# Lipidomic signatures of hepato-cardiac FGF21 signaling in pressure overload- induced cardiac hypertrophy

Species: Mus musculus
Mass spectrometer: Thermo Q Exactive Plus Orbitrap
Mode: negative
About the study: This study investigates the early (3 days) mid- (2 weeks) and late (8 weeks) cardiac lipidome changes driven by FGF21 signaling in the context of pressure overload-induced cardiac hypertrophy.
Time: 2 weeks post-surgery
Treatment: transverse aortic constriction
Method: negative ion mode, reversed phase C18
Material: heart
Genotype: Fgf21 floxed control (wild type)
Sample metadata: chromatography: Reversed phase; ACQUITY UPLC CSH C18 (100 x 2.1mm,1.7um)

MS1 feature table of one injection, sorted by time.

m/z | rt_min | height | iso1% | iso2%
314.8609 | 1.80 | 1.1e5 | - | -
341.0043 | 1.80 | 1.0e5 | - | -
220.9837 | 1.80 | 9.3e4 | - | -
369.0359 | 1.80 | 7.9e4 | - | -
529.0308 | 1.80 | 7.8e4 | - | -
627.0289 | 1.80 | 7.5e4 | - | -
563.0341 | 1.80 | 7.2e4 | - | -
224.9980 | 1.80 | 7.2e4 | - | -
497.0247 | 1.80 | 6.9e4 | - | -
439.0025 | 1.80 | 6.8e4 | - | -
152.9956 | 1.81 | 1.2e5 | - | -
392.8383 | 1.81 | 9.9e4 | - | -
583.0401 | 1.81 | 7.2e4 | - | -
337.0298 | 1.82 | 9.9e4 | - | -
305.0231 | 1.82 | 9.2e4 | - | -
319.0025 | 1.82 | 8.6e4 | - | -
183.0064 | 1.82 | 8.2e4 | - | -
171.0063 | 1.82 | 7.7e4 | - | -
349.0136 | 1.82 | 7.2e4 | - | -
397.0310 | 1.82 | 6.9e4 | - | -
463.0227 | 1.82 | 6.7e4 | - | -
421.0122 | 1.82 | 6.6e4 | - | -
593.0436 | 1.82 | 6.5e4 | - | -
472.3645 | 1.83 | 1.3e5 | - | -
212.9973 | 1.83 | 1.2e5 | - | -
283.2645 | 1.83 | 1.0e5 | - | -
433.0120 | 1.83 | 9.4e4 | - | -
405.0171 | 1.83 | 9.1e4 | - | -
230.9882 | 1.83 | 8.8e4 | - | -
298.9963 | 1.83 | 8.5e4 | - | -
368.9997 | 1.83 | 8.5e4 | - | -
332.9984 | 1.83 | 8.3e4 | - | -
431.0161 | 1.83 | 7.8e4 | - | -
185.0021 | 1.83 | 7.6e4 | - | -
595.3819 | 1.84 | 1.5e5 | - | -
415.0215 | 1.84 | 9.0e4 | - | -
321.0183 | 1.84 | 8.6e4 | - | -
699.3361 | 1.84 | 7.4e4 | - | -
551.0335 | 1.84 | 6.7e4 | - | -
336.9935 | 1.85 | 6.7e4 | - | -
234.9996 | 1.86 | 8.2e4 | - | -
429.0370 | 1.86 | 7.4e4 | - | -
1003.6748 | 1.87 | 1.2e5 | 41 | -
301.9559 | 1.87 | 9.1e4 | - | -
629.2386 | 1.87 | 9.0e4 | - | -
353.0047 | 1.87 | 7.0e4 | - | -
456.1616 | 1.88 | 3.1e5 | 24 | -
481.3042 | 1.88 | 1.0e5 | - | -
238.9946 | 1.89 | 9.2e4 | - | -
401.8812 | 1.90 | 2.3e5 | - | -
570.1390 | 1.90 | 1.3e5 | 33 | -
564.3313 | 1.90 | 1.1e5 | - | -
423.0085 | 1.90 | 8.3e4 | - | -
472.1563 | 1.91 | 1.0e5 | - | -
327.2336 | 1.92 | 2.9e5 | 32 | -
583.2568 | 1.92 | 1.4e5 | 46 | -
219.8322 | 1.92 | 1.3e5 | - | -
245.0042 | 1.92 | 8.1e4 | - | -
402.8813 | 1.93 | 9.0e4 | - | -
197.8558 | 1.93 | 7.3e4 | - | -
469.0295 | 1.98 | 7.7e4 | - | -
323.0140 | 1.99 | 1.2e5 | - | -
579.0281 | 1.99 | 7.4e4 | - | -
413.0261 | 1.99 | 7.1e4 | - | -
154.9913 | 1.99 | 6.5e4 | - | -
419.0327 | 2.00 | 7.8e4 | - | -
412.1928 | 2.00 | 7.1e4 | - | -
160.9727 | 2.02 | 1.6e5 | - | -
241.0103 | 2.02 | 1.6e5 | - | -
667.5334 | 2.02 | 1.3e5 | 50 | -
486.1933 | 2.03 | 2.2e5 | 26 | -
465.0180 | 2.03 | 8.8e4 | - | -
503.1554 | 2.03 | 7.0e4 | - | -
429.1956 | 2.04 | 1.6e5 | - | -
529.1208 | 2.04 | 8.9e4 | - | -
395.0153 | 2.04 | 7.5e4 | - | -
487.0207 | 2.04 | 6.9e4 | - | -
273.0170 | 2.05 | 1.2e5 | - | -
451.0393 | 2.05 | 7.2e4 | - | -
291.0075 | 2.06 | 1.2e5 | - | -
355.0203 | 2.07 | 1.3e5 | - | -
387.0269 | 2.07 | 9.7e4 | - | -
212.9974 | 2.08 | 9.7e4 | - | -
383.0155 | 2.08 | 9.3e4 | - | -
230.9882 | 2.09 | 8.0e4 | - | -
220.8868 | 2.10 | 2.1e5 | - | -
303.2334 | 2.10 | 1.6e5 | 24 | -
222.8839 | 2.10 | 1.4e5 | - | -
432.1616 | 2.12 | 1.6e5 | 21 | -
215.8453 | 2.18 | 2.1e5 | - | -
429.1744 | 2.18 | 8.2e4 | - | -
554.3834 | 2.19 | 1.7e5 | 31 | -
229.8612 | 2.19 | 8.6e4 | - | -
401.8813 | 2.20 | 1.5e5 | - | -
287.9039 | 2.20 | 1.5e5 | - | -
380.1619 | 2.22 | 6.9e4 | - | -
212.9974 | 2.23 | 6.5e4 | - | -
408.1615 | 2.25 | 1.7e5 | 24 | -
522.1388 | 2.25 | 6.9e4 | - | -
466.3306 | 2.32 | 9.9e4 | 32 | -
417.8764 | 2.32 | 9.4e4 | - | -
494.3259 | 2.32 | 9.1e4 | - | -
200.8510 | 2.58 | 1.9e5 | - | -
197.8558 | 2.58 | 8.5e4 | - | -
300.7845 | 2.60 | 9.0e4 | - | -
234.8196 | 2.61 | 8.9e4 | - | -
299.7767 | 2.61 | 6.6e4 | - | -
219.8323 | 2.62 | 9.4e4 | - | -
622.4097 | 2.71 | 7.0e4 | 49 | -
541.1292 | 2.79 | 7.1e4 | - | -
442.2071 | 2.83 | 1.3e5 | - | -
384.1618 | 2.89 | 2.5e5 | 20 | -
400.1563 | 2.89 | 8.9e4 | - | -
498.1389 | 2.89 | 8.3e4 | - | -
230.9880 | 2.93 | 8.0e4 | - | -
245.0040 | 2.93 | 7.4e4 | - | -
276.9916 | 2.93 | 7.0e4 | - | -
399.0267 | 2.93 | 6.5e4 | - | -
212.9973 | 2.94 | 1.0e5 | - | -
186.9978 | 2.94 | 9.6e4 | - | -
451.0393 | 2.94 | 7.8e4 | - | -
397.0107 | 2.94 | 7.7e4 | - | -
501.0365 | 2.94 | 7.1e4 | - | -
479.3205 | 2.94 | 7.0e4 | - | -
483.0454 | 2.94 | 6.5e4 | - | -
333.0188 | 2.95 | 8.7e4 | - | -
369.0359 | 2.95 | 8.4e4 | - | -
160.9785 | 2.96 | 8.6e4 | - | -
515.0151 | 2.96 | 6.8e4 | - | -
514.2244 | 2.98 | 2.9e5 | - | -
491.7839 | 2.98 | 1.1e5 | - | -
561.0370 | 2.98 | 9.4e4 | - | -
293.1763 | 2.98 | 9.2e4 | - | -
473.2829 | 2.98 | 8.8e4 | - | -
368.9998 | 2.98 | 8.2e4 | - | -
401.0057 | 2.98 | 8.2e4 | - | -
313.8631 | 2.98 | 6.6e4 | - | -
325.1849 | 2.99 | 3.4e5 | 21 | -
311.1692 | 2.99 | 3.0e5 | 20 | -
455.2325 | 2.99 | 2.5e5 | - | -
780.5225 | 2.99 | 1.6e5 | 54 | -
314.8609 | 2.99 | 1.4e5 | - | -
722.5999 | 2.99 | 1.1e5 | - | -
531.1867 | 2.99 | 1.0e5 | - | -
489.7886 | 2.99 | 1.0e5 | - | -
202.8582 | 2.99 | 9.7e4 | - | -
841.4905 | 2.99 | 9.5e4 | 84 | -
528.1871 | 2.99 | 9.3e4 | - | -
529.1854 | 2.99 | 9.0e4 | - | -
440.2241 | 2.99 | 8.8e4 | - | -
840.4904 | 2.99 | 8.4e4 | - | -
565.7145 | 2.99 | 7.8e4 | - | -
519.0267 | 2.99 | 7.6e4 | - | -
525.1878 | 2.99 | 7.5e4 | - | -
530.1875 | 2.99 | 7.3e4 | - | -
265.1481 | 2.99 | 7.2e4 | - | -
469.0295 | 2.99 | 6.9e4 | - | -
583.0397 | 2.99 | 6.8e4 | - | -
397.0310 | 2.99 | 6.6e4 | - | -
161.9124 | 3.00 | 2.2e5 | - | -
339.2006 | 3.00 | 1.9e5 | - | -
343.8534 | 3.00 | 1.5e5 | - | -
332.8273 | 3.00 | 1.5e5 | - | -
490.7863 | 3.00 | 1.5e5 | - | -
843.4904 | 3.00 | 1.3e5 | - | -
297.1532 | 3.00 | 1.2e5 | - | -
331.8294 | 3.00 | 7.7e4 | - | -
757.0852 | 3.00 | 6.9e4 | - | -
403.3070 | 3.01 | 1.6e5 | 33 | -
340.8601 | 3.01 | 1.3e5 | - | -
395.0152 | 3.01 | 7.5e4 | - | -
533.0425 | 3.01 | 6.5e4 | - | -
217.8777 | 3.02 | 1.2e5 | - | -
297.1628 | 3.02 | 8.3e4 | - | -
447.0277 | 3.02 | 7.6e4 | - | -
463.0228 | 3.02 | 6.6e4 | - | -
679.0592 | 3.02 | 6.5e4 | - | -
199.8638 | 3.03 | 1.5e5 | - | -
337.0299 | 3.03 | 1.0e5 | - | -
190.8583 | 3.03 | 8.9e4 | - | -
419.0330 | 3.03 | 7.4e4 | - | -
365.0247 | 3.03 | 7.2e4 | - | -
565.0489 | 3.03 | 6.6e4 | - | -
355.0204 | 3.04 | 1.3e5 | - | -
351.0091 | 3.04 | 1.0e5 | - | -
515.2271 | 3.04 | 8.6e4 | - | -
305.0232 | 3.04 | 8.5e4 | - | -
164.9957 | 3.04 | 7.9e4 | - | -
349.0136 | 3.04 | 7.9e4 | - | -
223.0194 | 3.04 | 7.1e4 | - | -
423.0080 | 3.04 | 6.8e4 | - | -
449.0239 | 3.04 | 6.7e4 | - | -
180.9908 | 3.04 | 6.6e4 | - | -
373.0110 | 3.05 | 1.1e5 | - | -
387.0269 | 3.05 | 1.0e5 | - | -
405.0171 | 3.05 | 9.9e4 | - | -
245.0041 | 3.05 | 8.6e4 | - | -
455.0142 | 3.05 | 8.6e4 | - | -
433.0122 | 3.05 | 8.6e4 | - | -
437.0234 | 3.05 | 8.4e4 | - | -
383.0155 | 3.05 | 8.1e4 | - | -
487.0205 | 3.05 | 7.6e4 | - | -
307.0025 | 3.05 | 7.1e4 | - | -
193.0861 | 3.05 | 6.6e4 | - | -
377.0049 | 3.05 | 6.5e4 | - | -
323.0139 | 3.06 | 1.4e5 | - | -
291.0076 | 3.06 | 1.3e5 | - | -
212.9974 | 3.06 | 9.2e4 | - | -
415.0216 | 3.06 | 8.3e4 | - | -
547.0217 | 3.06 | 8.0e4 | - | -
497.0247 | 3.06 | 7.3e4 | - | -
385.0113 | 3.06 | 6.6e4 | - | -
230.9883 | 3.07 | 7.8e4 | - | -
610.4097 | 3.16 | 6.5e4 | - | -
582.4150 | 3.17 | 7.6e4 | 40 | -
492.3466 | 3.20 | 1.8e5 | 28 | -
222.8839 | 3.28 | 7.9e4 | - | -
839.4881 | 3.29 | 1.6e5 | 52 | 16
866.5570 | 3.29 | 1.6e5 | 57 | -
494.3623 | 3.29 | 1.1e5 | 30 | -
511.2774 | 3.36 | 1.2e5 | 23 | -
815.4884 | 3.37 | 1.4e5 | 51 | -
234.8197 | 3.42 | 8.3e4 | - | -
778.5044 | 3.44 | 7.8e4 | 47 | -
425.3072 | 3.47 | 6.8e4 | - | -
256.9553 | 3.49 | 7.0e4 | - | -
173.9251 | 3.52 | 9.3e4 | - | -
882.5521 | 3.52 | 8.9e4 | 60 | -
791.4883 | 3.55 | 2.0e5 | 46 | 13
650.4413 | 3.58 | 1.9e5 | 44 | -
818.5569 | 3.59 | 1.3e5 | 52 | -
212.9974 | 3.61 | 7.4e4 | - | -
427.3224 | 3.62 | 1.0e5 | 30 | -
767.4879 | 3.65 | 2.7e5 | 50 | 13
879.5046 | 3.78 | 1.0e5 | 56 | -
579.3912 | 3.80 | 8.5e4 | 50 | -
633.4383 | 3.80 | 8.1e4 | 65 | -
415.2117 | 3.81 | 1.1e5 | - | -
273.0171 | 3.81 | 1.1e5 | - | -
243.9529 | 3.81 | 1.0e5 | - | -
529.1888 | 3.81 | 6.5e4 | - | -
386.2092 | 3.82 | 3.2e5 | 14 | -
355.0203 | 3.82 | 1.2e5 | - | -
456.8332 | 3.82 | 8.9e4 | - | -
340.9410 | 3.82 | 8.0e4 | - | -
867.5195 | 3.83 | 3.7e5 | 49 | 19
437.0234 | 3.83 | 7.9e4 | - | -
412.1929 | 3.84 | 3.5e5 | 18 | -
511.2772 | 3.84 | 1.5e5 | 29 | -
526.1701 | 3.84 | 1.4e5 | - | -
337.0300 | 3.84 | 9.7e4 | - | -
387.0270 | 3.84 | 9.6e4 | - | -
202.9388 | 3.84 | 9.5e4 | - | -
428.1877 | 3.84 | 8.6e4 | - | -
479.0339 | 3.84 | 8.5e4 | - | -
245.0043 | 3.84 | 8.0e4 | - | -
828.5203 | 3.84 | 7.7e4 | 40 | -
305.0233 | 3.84 | 7.6e4 | - | -
487.0205 | 3.85 | 9.0e4 | - | -
373.0110 | 3.86 | 1.1e5 | - | -
230.9882 | 3.86 | 8.0e4 | - | -
405.0173 | 3.87 | 9.2e4 | - | -
212.9974 | 3.87 | 8.6e4 | - | -
855.5041 | 3.90 | 2.0e5 | 43 | -
806.5358 | 3.91 | 1.2e5 | 60 | -
409.2057 | 3.91 | 6.5e4 | - | -
870.5307 | 3.92 | 1.2e5 | 48 | -
633.4381 | 3.93 | 6.6e4 | - | -
220.8868 | 3.99 | 1.4e5 | - | -
222.8839 | 3.99 | 1.0e5 | - | -
300.7846 | 4.05 | 8.5e4 | - | -
638.4413 | 4.09 | 1.1e5 | 46 | -
662.4649 | 4.10 | 7.6e4 | 55 | -
867.5198 | 4.13 | 2.8e5 | 56 | 19
843.5194 | 4.14 | 1.0e5 | 53 | -
782.4778 | 4.16 | 1.3e5 | 69 | -
804.5202 | 4.16 | 1.0e5 | 51 | -
866.5569 | 4.16 | 8.9e4 | 56 | -
819.5198 | 4.19 | 2.2e5 | 53 | 16
856.5059 | 4.19 | 9.0e4 | - | -
767.4882 | 4.20 | 1.1e5 | 47 | -
905.5202 | 4.20 | 8.5e4 | 54 | -
764.4673 | 4.24 | 2.4e5 | 49 | -
820.5729 | 4.25 | 8.0e4 | 52 | -
880.5152 | 4.28 | 1.7e5 | - | -
846.5305 | 4.30 | 3.1e5 | 58 | 18
766.4839 | 4.30 | 8.6e4 | - | -
778.5043 | 4.32 | 8.5e4 | 49 | -
244.8971 | 4.33 | 9.4e4 | - | -
219.8323 | 4.34 | 1.9e5 | - | -
197.8558 | 4.34 | 1.0e5 | - | -
299.7767 | 4.34 | 7.9e4 | - | -
822.5308 | 4.35 | 2.4e5 | 46 | 13
402.8815 | 4.35 | 1.1e5 | - | -
283.7818 | 4.35 | 9.4e4 | - | -
417.8765 | 4.35 | 9.1e4 | - | -
840.5410 | 4.35 | 8.6e4 | - | -
242.9057 | 4.36 | 8.3e4 | - | -
843.5194 | 4.38 | 6.6e4 | - | -
780.5206 | 4.40 | 7.7e4 | - | -
796.5180 | 4.42 | 7.5e4 | 52 | -
830.4993 | 4.43 | 3.8e5 | 65 | 17
855.5042 | 4.45 | 2.3e5 | 50 | -
910.5833 | 4.45 | 6.7e4 | 60 | -
735.5306 | 4.46 | 7.4e4 | 56 | -
869.5353 | 4.47 | 1.2e5 | 58 | -
817.5041 | 4.49 | 8.4e4 | - | -
183.9162 | 4.50 | 7.6e4 | - | -
793.5039 | 4.50 | 7.2e4 | 55 | -
690.4514 | 4.51 | 1.1e5 | 56 | -
1021.4762 | 4.52 | 1.1e5 | 51 | -
243.8992 | 4.52 | 9.6e4 | - | -
740.4673 | 4.52 | 8.6e4 | 50 | -
212.9973 | 4.52 | 8.0e4 | - | -
401.8813 | 4.53 | 3.7e5 | - | -
287.9039 | 4.53 | 2.6e5 | - | -
229.8612 | 4.53 | 1.3e5 | - | -
821.5908 | 4.53 | 9.9e4 | 44 | -
758.4778 | 4.53 | 9.2e4 | 57 | -
243.9135 | 4.53 | 7.0e4 | - | -
795.5196 | 4.55 | 1.3e5 | - | -
446.8043 | 4.55 | 8.6e4 | - | -
717.4723 | 4.56 | 1.2e5 | 44 | -
808.4934 | 4.57 | 3.4e5 | 53 | 16
772.5146 | 4.57 | 1.8e5 | 61 | -
227.9066 | 4.59 | 7.6e4 | - | -
806.4993 | 4.62 | 1.1e5 | 59 | -
212.9972 | 4.62 | 6.9e4 | - | -
762.5494 | 4.63 | 1.4e5 | - | -
761.5461 | 4.66 | 2.7e5 | - | -
256.9553 | 4.66 | 6.6e4 | - | -
212.9973 | 4.67 | 7.2e4 | - | -
806.5357 | 4.68 | 1.7e5 | 52 | -
277.8749 | 4.70 | 1.2e5 | - | -
840.5405 | 4.71 | 6.6e4 | - | -
743.4879 | 4.73 | 1.9e5 | 50 | -
230.9881 | 4.73 | 8.9e4 | - | -
212.9972 | 4.75 | 1.1e5 | - | -
349.8172 | 4.75 | 1.1e5 | - | -
332.8273 | 4.76 | 2.1e5 | - | -
1071.4916 | 4.76 | 8.3e4 | 80 | -
932.4246 | 4.76 | 8.2e4 | - | -
832.5511 | 4.76 | 7.6e4 | 56 | -
281.0057 | 4.76 | 7.4e4 | - | -
860.5459 | 4.77 | 1.3e5 | 64 | -
938.5934 | 4.78 | 2.7e5 | 62 | 19
933.4233 | 4.78 | 2.7e5 | 48 | 29
359.8461 | 4.78 | 1.5e5 | - | -
884.4192 | 4.79 | 8.8e4 | 68 | -
1082.3516 | 4.79 | 7.1e4 | - | -
252.9905 | 4.79 | 6.8e4 | - | -
212.9102 | 4.80 | 3.5e5 | - | -
322.7982 | 4.80 | 8.0e4 | - | -
230.9882 | 4.80 | 7.8e4 | - | -
365.0049 | 4.80 | 7.2e4 | - | -
301.9559 | 4.82 | 1.5e5 | - | -
997.4756 | 4.82 | 6.5e4 | 85 | -
218.9880 | 4.83 | 1.5e5 | - | -
287.0126 | 4.83 | 7.5e4 | - | -
183.8551 | 4.84 | 8.1e4 | - | -
898.5620 | 4.85 | 2.6e5 | 52 | 20
894.5673 | 4.85 | 9.0e4 | 53 | -
816.5412 | 4.85 | 7.8e4 | - | -
347.0139 | 4.85 | 6.7e4 | - | -
216.8455 | 4.86 | 1.1e5 | - | -
212.9972 | 4.86 | 9.1e4 | - | -
358.8483 | 4.86 | 8.6e4 | - | -
734.4776 | 4.87 | 1.0e5 | 50 | -
331.8293 | 4.88 | 6.8e4 | - | -
834.5307 | 4.89 | 2.4e5 | 58 | 20
409.3117 | 4.89 | 1.5e5 | 27 | -
971.4598 | 4.91 | 1.1e5 | 70 | -
874.5621 | 4.92 | 1.7e5 | 71 | -
745.5050 | 4.92 | 1.0e5 | 51 | -
391.0024 | 4.92 | 9.1e4 | - | -
970.4609 | 4.93 | 7.0e4 | - | -
176.9971 | 4.94 | 1.1e5 | - | -
212.9973 | 4.94 | 8.2e4 | - | -
795.5194 | 4.95 | 1.8e5 | 54 | -
341.0044 | 4.95 | 1.2e5 | - | -
401.0424 | 4.96 | 6.8e4 | - | -
429.0173 | 4.97 | 6.5e4 | - | -
276.9916 | 4.98 | 8.4e4 | - | -
230.9881 | 4.98 | 8.0e4 | - | -
722.4988 | 4.99 | 1.8e5 | 50 | -
972.4777 | 4.99 | 1.1e5 | - | -
973.4761 | 5.01 | 2.4e5 | 63 | 26
856.5508 | 5.01 | 1.7e5 | 49 | -
938.5237 | 5.01 | 1.3e5 | 67 | -
212.9971 | 5.01 | 9.5e4 | - | -
892.5339 | 5.01 | 8.7e4 | 62 | -
814.5173 | 5.01 | 7.6e4 | - | -
821.5354 | 5.02 | 1.1e5 | - | -
569.0245 | 5.02 | 6.8e4 | - | -
785.5245 | 5.03 | 1.1e5 | - | -
343.8534 | 5.04 | 1.4e5 | - | -
209.0036 | 5.04 | 1.1e5 | - | -
764.5249 | 5.04 | 1.0e5 | 60 | -
786.5288 | 5.04 | 9.2e4 | - | -
356.9083 | 5.04 | 7.6e4 | - | -
